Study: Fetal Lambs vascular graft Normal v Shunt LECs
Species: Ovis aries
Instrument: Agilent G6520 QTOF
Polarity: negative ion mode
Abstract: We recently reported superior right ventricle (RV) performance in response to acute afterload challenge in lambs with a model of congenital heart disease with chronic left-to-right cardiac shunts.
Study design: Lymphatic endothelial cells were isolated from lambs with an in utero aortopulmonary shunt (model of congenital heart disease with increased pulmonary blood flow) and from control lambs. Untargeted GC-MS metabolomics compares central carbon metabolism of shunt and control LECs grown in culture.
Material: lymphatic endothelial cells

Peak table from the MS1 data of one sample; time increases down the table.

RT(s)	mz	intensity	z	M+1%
1522	352.855	1.5e3	-	-
1522	223.022	1.4e3	-	-
1523	176.929	2.6e3	-	-
1523	254.951	1.3e3	-	-
1524	412.827	1.8e3	-	-
1525	396.858	1.6e3	1	42
1527	194.879	2.5e3	-	-
1527	235.022	2.1e3	-	-
1527	216.923	2.0e3	-	-
1527	196.881	1.7e3	-	-
1529	279.232	3.0e3	1	22
1529	412.832	1.5e3	-	-
1532	179.014	3.5e3	-	-
1532	174.953	3.4e3	-	-
1532	192.888	1.8e3	-	-
1532	408.859	1.5e3	-	-
1535	414.824	1.5e3	-	-
1536	310.900	1.5e3	-	-
1536	176.980	1.4e3	-	-
1537	192.994	2.0e3	-	-
1537	193.027	1.6e3	-	-
1538	240.969	4.6e3	-	-
1538	258.920	3.1e3	-	-
1538	171.137	1.4e3	-	-
1540	120.038	2.0e3	-	-
1541	244.964	1.8e3	-	-
1542	156.951	2.9e3	-	-
1543	210.915	1.7e3	-	-
1545	412.827	1.6e3	-	-
1547	192.887	2.0e3	-	-
1547	352.856	1.7e3	-	-
1548	255.233	5.0e3	-	-
1548	233.925	1.5e3	-	-
1550	242.966	2.8e3	-	-
1555	156.949	3.2e3	-	-
1559	186.974	1.4e3	-	-
1560	276.944	1.7e3	-	-
1561	193.027	1.6e3	-	-
1561	282.251	1.4e3	-	-
1562	192.993	1.7e3	-	-
1562	440.855	1.5e3	-	-
1563	256.899	2.0e3	-	-
1563	233.923	1.8e3	-	-
1564	352.855	1.5e3	-	-
1567	292.891	4.7e3	-	-
1568	254.955	1.3e3	-	-
1569	908.051	1.7e3	-	-
1569	278.942	1.4e3	-	-
1570	192.886	2.1e3	-	-
1570	244.967	1.8e3	-	-
1570	412.831	1.7e3	-	-
1571	234.921	1.8e3	-	-
1575	196.880	1.8e3	-	-
1576	1030.010	4.1e3	-	-
1576	780.026	1.6e3	1	27
1577	258.919	2.9e3	1	24
1577	1040.036	1.9e3	1	34
1578	193.027	1.6e3	-	-
1580	336.897	3.4e3	-	-
1580	188.939	3.0e3	-	-
1580	254.901	2.9e3	-	-
1581	605.997	1.7e3	-	-
1581	223.022	1.5e3	-	-
1581	293.891	1.3e3	-	-
1582	207.067	3.9e3	-	-
1582	294.892	1.6e3	-	-
1583	396.859	2.1e3	1	31
1584	235.018	2.5e3	-	-
1584	881.023	2.2e3	-	-
1584	414.828	1.3e3	-	-
1585	173.957	3.4e3	-	-
1585	276.946	1.5e3	-	-
1585	134.973	1.3e3	-	-
1586	412.825	1.8e3	-	-
1586	352.855	1.7e3	-	-
1586	186.975	1.6e3	-	-
1587	252.902	1.6e3	-	-
1587	233.042	1.5e3	-	-
1588	408.863	1.3e3	-	-
1589	996.009	3.0e3	-	-
1589	436.856	2.1e3	1	26
1589	210.914	1.4e3	-	-
1594	98.965	1.9e3	-	-
1599	116.962	4.6e3	-	-
1599	138.942	2.6e3	-	-
1599	336.897	2.4e3	-	-
1599	234.923	1.5e3	-	-
1600	254.903	2.5e3	-	-
1600	706.994	1.6e3	-	-
1600	605.998	1.5e3	-	-
1601	216.923	1.7e3	-	-
1603	186.974	1.8e3	-	-
1603	410.850	1.4e3	-	-
1604	207.009	4.8e3	-	-
1604	256.902	1.4e3	-	-
1604	908.052	1.4e3	-	-
1604	412.840	1.4e3	-	-
1605	249.018	5.2e3	-	-
1606	276.946	1.3e3	-	-
1607	438.854	1.5e3	-	-
1609	235.014	2.7e3	-	-
1610	436.859	1.5e3	-	-
1610	438.851	1.5e3	-	-
1610	780.023	1.4e3	-	-
1612	98.952	1.8e3	-	-
1613	433.295	2.9e3	-	-
1613	380.974	1.6e3	-	-
1614	1030.011	3.4e3	-	-
1615	192.890	1.8e3	-	-
1615	881.024	1.8e3	-	-
1616	235.182	3.5e3	-	-
1616	282.252	1.5e3	-	-
1619	227.201	2.5e3	1	20
1621	256.236	2.0e3	-	-
1622	311.168	3.2e3	-	-
1622	436.858	1.4e3	-	-
1623	242.966	3.2e3	-	-
1623	325.187	1.6e3	1	26
1624	1040.037	1.9e3	-	-
1624	256.898	1.4e3	-	-
1624	193.033	1.3e3	-	-
1625	284.268	1.5e3	-	-
1635	233.045	1.9e3	-	-
1638	242.968	2.4e3	-	-
1638	258.920	1.5e3	-	-
1638	302.986	1.4e3	-	-
1639	233.926	1.3e3	-	-
1646	235.016	2.4e3	-	-
1649	254.903	1.7e3	-	-
1649	276.943	1.4e3	-	-
1650	282.251	1.5e3	-	-
1650	302.988	1.4e3	-	-
1663	171.138	2.0e3	-	-
1663	233.046	1.8e3	-	-
1664	410.853	1.6e3	-	-
1666	204.913	1.8e3	-	-
1672	235.026	2.4e3	-	-
1672	235.181	2.2e3	-	-
1672	193.019	1.5e3	-	-
1672	280.986	1.3e3	-	-
1673	193.025	1.8e3	-	-
1678	176.929	1.5e3	-	-
1680	192.992	1.6e3	-	-
1680	247.057	1.4e3	-	-
1682	196.880	1.3e3	-	-
1684	171.138	1.9e3	-	-
1684	120.038	1.9e3	-	-
1684	141.016	1.7e3	-	-
1686	121.032	2.4e3	-	-
1687	194.887	1.5e3	-	-
1688	235.181	1.8e3	-	-
1688	282.253	1.4e3	-	-
1690	141.014	1.7e3	-	-
1690	174.955	1.5e3	-	-
1690	252.901	1.3e3	-	-
1692	254.899	1.8e3	-	-
1694	235.021	2.3e3	-	-
1694	156.951	1.6e3	-	-
1695	194.938	2.3e3	-	-
1695	438.854	1.5e3	-	-
1695	196.878	1.5e3	-	-
1696	196.882	1.5e3	-	-
1698	284.267	1.4e3	-	-
1703	438.850	1.5e3	-	-
1704	193.025	1.7e3	-	-
1706	216.925	1.3e3	-	-
1714	247.059	1.6e3	-	-
1716	233.045	2.5e3	-	-
1719	192.885	1.8e3	-	-
1720	325.184	1.6e3	-	-
1720	276.946	1.4e3	-	-
1722	194.885	1.8e3	-	-
1724	121.035	1.8e3	-	-
1728	193.022	1.7e3	-	-
1728	256.899	1.4e3	-	-
1731	192.883	1.7e3	-	-
1732	256.238	1.8e3	-	-
1732	436.858	1.4e3	-	-
1733	438.856	1.4e3	-	-
1739	194.881	2.2e3	-	-
1740	311.169	2.0e3	-	-
1740	302.989	1.6e3	-	-
1743	410.854	1.5e3	-	-
1744	254.901	2.1e3	-	-
1748	155.947	1.4e3	-	-
1749	121.037	1.4e3	-	-
1753	196.877	1.6e3	-	-
1758	256.236	1.9e3	-	-
1758	121.036	1.6e3	-	-
1758	282.254	1.5e3	-	-
1762	325.185	1.7e3	-	-
1762	278.944	1.5e3	-	-
1768	280.984	1.3e3	-	-
1769	252.903	1.5e3	-	-
1769	196.880	1.3e3	-	-
1770	958.972	1.4e3	-	-
1773	121.034	1.4e3	-	-
1775	1031.979	2.0e3	-	-
1775	193.032	1.8e3	-	-
1775	196.877	1.3e3	-	-
1776	244.965	2.9e3	-	-
1781	302.988	1.8e3	-	-
1781	192.993	1.8e3	-	-
1784	156.952	1.4e3	-	-
1789	194.880	2.0e3	-	-
1792	305.214	1.4e3	-	-
1795	436.860	1.4e3	-	-
1795	958.972	1.3e3	-	-
1796	247.059	1.6e3	-	-
1797	233.046	2.2e3	-	-
1797	135.970	1.3e3	-	-
1798	256.899	1.4e3	-	-
1799	235.003	3.0e3	-	-
1799	192.992	1.5e3	-	-
1800	256.237	2.1e3	-	-
1800	196.875	1.3e3	-	-
1801	216.924	1.5e3	-	-
1802	408.860	1.4e3	-	-
1805	302.989	1.7e3	1	22
1807	436.860	1.4e3	-	-
1808	881.024	1.3e3	-	-
1812	414.812	1.3e3	-	-
1821	247.060	1.4e3	-	-
1824	192.886	1.4e3	-	-
1824	121.037	1.4e3	-	-
1825	196.877	1.5e3	-	-
1828	414.814	1.3e3	-	-
1829	170.833	1.7e3	-	-
1831	247.058	1.7e3	-	-
1831	291.199	1.4e3	-	-
1842	276.947	1.4e3	-	-
1845	247.059	1.6e3	-	-
1849	194.879	2.3e3	-	-
1849	121.037	1.5e3	-	-
1850	193.032	2.0e3	-	-
1855	304.988	1.5e3	-	-
1856	194.877	2.2e3	-	-
1856	1040.038	1.4e3	-	-
1856	412.838	1.3e3	-	-
1859	256.235	2.3e3	-	-
1860	193.031	1.9e3	-	-
1860	291.202	1.4e3	-	-
1862	311.168	2.0e3	-	-
1866	291.197	1.3e3	-	-
1868	325.184	1.7e3	1	23
1868	305.216	1.6e3	-	-
1868	196.880	1.4e3	-	-
1869	278.944	1.4e3	-	-
1870	192.993	2.0e3	-	-
1870	201.112	1.4e3	-	-
1871	193.028	1.7e3	-	-
1872	201.025	4.0e3	-	-
1876	192.883	1.9e3	-	-
1876	276.946	1.8e3	-	-
1878	997.013	1.5e3	-	-
1880	235.018	2.9e3	-	-
1881	121.035	1.5e3	-	-
1881	305.219	1.4e3	-	-
1885	176.045	2.3e3	-	-
1887	300.991	3.3e3	-	-
1887	235.181	1.4e3	-	-
1892	143.107	2.6e3	-	-
1892	278.945	1.5e3	-	-
1894	235.032	2.3e3	-	-
1894	196.874	1.4e3	-	-
1896	192.883	1.8e3	-	-
1896	194.939	1.7e3	-	-
1899	193.024	1.6e3	-	-
1902	232.924	1.7e3	-	-
1905	325.184	1.7e3	-	-
1905	305.217	1.6e3	-	-
1906	196.878	1.7e3	-	-
1907	1016.986	1.7e3	1	38
1907	176.046	1.6e3	-	-
1909	256.899	1.4e3	-	-
1911	170.832	1.6e3	-	-
1912	121.037	1.3e3	-	-
1913	233.045	2.6e3	-	-
1916	304.986	1.5e3	-	-
1917	235.181	1.4e3	-	-
1918	194.938	1.6e3	-	-
1921	408.859	1.5e3	-	-
1924	311.169	1.9e3	-	-
1924	228.934	1.3e3	-	-
1927	438.854	1.5e3	-	-
1927	121.034	1.4e3	-	-
1928	302.988	2.1e3	-	-
1928	410.853	1.7e3	-	-
1933	284.267	1.5e3	-	-
1933	881.024	1.4e3	-	-
1933	325.187	1.4e3	1	31
1934	706.994	1.4e3	-	-
1935	192.993	1.9e3	-	-
1936	265.150	2.0e3	-	-
1937	254.901	2.5e3	-	-
1938	196.876	1.7e3	-	-
1939	194.880	1.8e3	-	-
1940	276.946	1.4e3	-	-
1946	216.924	1.7e3	-	-
1952	291.199	1.6e3	-	-
1953	285.100	1.5e3	-	-
1953	276.945	1.4e3	-	-
1954	254.900	2.0e3	-	-
1954	192.882	1.6e3	-	-
1955	232.924	1.5e3	-	-
1956	305.214	1.4e3	-	-
1958	265.149	1.8e3	-	-
1963	192.993	2.0e3	-	-
1964	410.851	1.6e3	-	-
1968	408.860	1.4e3	-	-
1969	325.185	1.8e3	1	27
1969	1016.987	1.7e3	-	-
1971	304.987	1.7e3	-	-
1973	412.841	1.4e3	-	-
1975	196.875	1.4e3	-	-
1976	305.219	1.6e3	-	-
1976	194.938	1.4e3	-	-
1981	235.002	3.2e3	-	-
1981	978.977	1.6e3	-	-
1981	436.859	1.4e3	-	-
1982	254.897	1.6e3	-	-
1984	228.932	1.5e3	-	-
1984	135.971	1.4e3	-	-
1985	276.945	1.4e3	-	-
1986	196.877	1.4e3	-	-
1989	410.853	1.7e3	-	-
1990	305.215	1.4e3	-	-
1991	232.923	1.4e3	-	-
1993	176.047	1.7e3	-	-
1993	252.902	1.6e3	-	-
1997	325.186	1.5e3	1	37
1998	294.903	1.6e3	-	-
2003	276.946	1.5e3	-	-
2006	193.032	2.0e3	-	-
2006	325.187	1.6e3	-	-
2006	304.987	1.4e3	-	-
2006	196.877	1.3e3	-	-
2007	254.901	1.9e3	-	-
2008	228.932	1.3e3	-	-
2011	408.862	1.4e3	-	-
2016	305.218	1.5e3	-	-
2016	706.993	1.3e3	-	-
2020	235.012	3.3e3	-	-
2021	227.201	2.0e3	-	-
2024	247.060	1.5e3	-	-
2028	194.937	1.4e3	-	-
2031	235.002	3.1e3	1	15
2031	138.942	2.0e3	-	-
2032	192.883	1.9e3	-	-
2035	201.112	1.3e3	-	-
2037	228.933	1.5e3	-	-
2038	235.010	3.6e3	-	-
2044	192.993	2.3e3	-	-
2046	284.267	1.6e3	-	-
2049	305.216	1.4e3	-	-
2049	408.859	1.4e3	-	-
2052	228.935	1.5e3	-	-
2053	325.187	1.5e3	-	-
2054	242.966	4.9e3	-	-
2054	194.937	1.6e3	-	-
2054	438.855	1.4e3	-	-
2055	305.219	1.3e3	-	-
2056	235.002	3.0e3	-	-
2058	247.060	1.5e3	-	-
2059	228.932	1.5e3	-	-
2065	304.988	1.5e3	-	-
2065	291.198	1.4e3	-	-
2068	282.252	2.2e3	-	-
2070	194.939	1.4e3	-	-
2070	408.861	1.4e3	-	-
2075	193.032	1.7e3	-	-
2076	311.170	1.7e3	-	-
2076	192.884	1.3e3	-	-
2082	227.203	1.4e3	-	-
2085	194.938	1.5e3	-	-
2089	302.991	1.8e3	-	-
2093	247.060	1.5e3	-	-
